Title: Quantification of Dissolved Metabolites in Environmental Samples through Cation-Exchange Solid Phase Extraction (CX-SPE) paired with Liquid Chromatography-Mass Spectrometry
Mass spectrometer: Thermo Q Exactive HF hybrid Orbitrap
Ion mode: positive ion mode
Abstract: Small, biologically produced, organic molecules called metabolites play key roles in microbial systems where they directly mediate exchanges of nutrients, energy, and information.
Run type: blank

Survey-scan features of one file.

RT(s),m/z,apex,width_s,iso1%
523,250.051,7.3e5,114,-
523,446.168,2.9e5,109,-
524,91.030,2.4e5,381,-
524,155.054,2.3e5,12,-
528,606.141,1.6e5,17,-
529,122.081,1.4e6,12,4
529,113.035,2.1e5,9,-
529,130.159,2.0e5,15,-
531,95.024,2.7e5,13,-
531,333.169,2.1e5,12,-
532,212.095,4.7e7,274,-
532,270.148,2.7e6,32,10
532,214.099,3.7e5,211,-
532,257.153,1.4e5,11,-
533,256.107,1.0e6,8,5
533,127.073,1.7e5,116,-
533,368.050,1.6e5,7,16
534,183.965,6.5e5,12,-
534,60.058,4.6e5,39,-
535,213.098,3.3e6,253,-
535,423.183,9.3e5,12,18
536,556.029,1.5e5,12,19
537,395.053,2.9e5,15,14
537,272.144,1.4e5,31,-
538,104.071,1.1e6,216,-
538,102.092,2.0e5,103,-
541,213.094,1.6e5,5,-
544,445.165,1.9e6,16,-
544,447.159,1.5e5,15,18
545,339.621,2.0e5,16,-
551,112.040,9.8e5,9,6
552,503.124,1.9e5,25,35
552,224.128,1.4e5,11,-
553,292.036,2.8e5,13,-
553,80.948,1.5e5,12,-
556,87.092,2.0e7,3,-
556,73.077,1.3e7,3,-
556,367.094,1.2e7,729,6
556,101.071,7.8e6,3,-
556,111.092,6.7e6,3,-
